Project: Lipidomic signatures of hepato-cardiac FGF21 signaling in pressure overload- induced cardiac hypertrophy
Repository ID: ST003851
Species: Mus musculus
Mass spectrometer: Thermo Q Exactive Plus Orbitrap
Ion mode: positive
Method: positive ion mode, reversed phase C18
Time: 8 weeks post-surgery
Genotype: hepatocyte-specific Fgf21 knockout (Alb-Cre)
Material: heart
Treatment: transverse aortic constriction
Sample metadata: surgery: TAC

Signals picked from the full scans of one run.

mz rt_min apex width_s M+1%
317.2336 0.16 3.2e5 11 -
293.2446 0.25 3.4e5 17 -
189.1025 0.25 3.3e5 17 -
163.1079 0.29 3.4e5 17 -
228.1345 0.31 3.6e5 9 -
272.2121 0.31 3.3e5 21 -
170.1371 0.34 3.6e5 26 -
177.1237 0.38 1.3e6 60 -
181.1530 0.44 3.4e5 13 -
816.7202 0.57 3.9e5 24 -
267.2291 0.60 4.1e5 43 -
184.0823 0.66 1.1e6 11 -
170.0664 0.66 9.6e5 11 -
229.2024 0.66 6.7e5 10 -
216.1708 0.66 4.9e5 23 -
224.1870 0.66 3.8e5 17 -
186.1683 0.66 3.8e5 32 -
268.2382 0.69 4.2e5 21 -
293.2446 0.72 3.9e5 49 -
307.2015 0.72 3.5e5 34 -
309.2173 0.76 3.7e5 12 -
152.1265 0.76 3.7e5 15 -
681.6514 0.79 3.8e5 28 -
317.2337 0.79 3.8e5 28 -
231.1606 0.79 3.7e5 14 -
151.1120 0.79 3.3e5 21 -
705.5198 0.88 3.7e5 9 -
160.0970 0.88 3.3e5 11 -
557.3991 0.91 4.9e5 17 -
293.1860 0.91 3.5e5 21 -
193.0974 0.94 3.8e5 72 -
340.3940 0.94 3.3e5 24 -
236.2121 0.97 3.2e5 13 -
308.1969 1.07 3.8e5 14 -
211.1555 1.10 4.7e5 59 -
170.1371 1.10 3.6e5 19 -
158.1370 1.10 3.5e5 11 -
259.1654 1.10 3.1e5 17 -
285.3344 1.19 5.0e5 19 -
216.1708 1.19 3.9e5 27 -
228.1498 1.19 3.4e5 15 -
197.1844 1.26 3.3e5 12 -
162.1116 1.32 4.7e5 81 -
233.1286 1.32 4.3e5 15 -
263.1947 1.32 3.4e5 29 -
275.1866 1.35 3.8e5 51 -
321.2537 1.35 2.9e5 10 -
283.2016 1.39 3.1e5 19 -
254.1499 1.45 4.1e5 21 -
267.2291 1.48 4.2e5 42 -
236.1837 1.54 4.1e5 25 -
285.3344 1.54 3.4e5 9 -
228.1497 1.54 3.3e5 19 -
236.2121 1.54 3.1e5 13 -
178.0865 1.61 4.2e5 104 -
252.1788 1.61 3.7e5 28 -
171.1574 1.67 3.1e5 19 -
275.1754 1.71 3.6e5 32 -
183.1688 1.71 3.4e5 23 -
340.3938 1.73 3.7e5 48 -
198.1967 1.76 3.9e5 23 -
256.1908 1.79 3.8e5 68 -
209.2014 1.79 3.7e5 42 -
293.2447 1.89 3.8e5 49 -
304.2020 1.89 3.7e5 68 -
283.2380 1.89 3.7e5 22 -
284.1969 1.89 3.4e5 25 -
236.1867 1.92 8.0e5 95 -
259.1654 1.92 4.1e5 19 -
186.1279 1.92 3.9e5 51 -
268.2383 1.92 3.9e5 117 -
245.1942 1.92 3.8e5 26 -
308.1969 1.92 3.7e5 17 -
158.1370 1.92 3.4e5 42 -
285.3344 1.99 3.4e5 19 -
557.3991 2.02 4.6e5 55 -
238.1995 2.02 3.4e5 15 -
245.1761 2.04 3.3e5 28 -
263.1947 2.11 3.7e5 39 -
233.1287 2.11 3.4e5 38 -
189.1025 2.14 3.5e5 32 -
307.2016 2.14 3.4e5 24 -
249.2154 2.17 4.2e5 40 -
272.2121 2.17 3.5e5 34 -
262.2028 2.17 3.1e5 19 -
202.1803 2.24 3.7e5 48 -
181.1531 2.27 3.6e5 9 -
321.2761 2.33 3.8e5 72 -
151.1120 2.36 3.4e5 9 -
162.1125 2.39 5.6e5 77 -
340.3938 2.39 4.3e5 19 -
168.1215 2.39 3.8e5 25 -
178.1076 2.43 4.2e5 47 -
170.1290 2.43 3.9e5 32 -
186.1683 2.43 3.3e5 30 -
320.2809 2.43 3.3e5 27 -
298.2124 2.43 3.2e5 10 -
160.0970 2.46 3.5e5 39 -
188.1647 2.49 3.4e5 19 -
170.1371 2.52 4.0e5 64 -
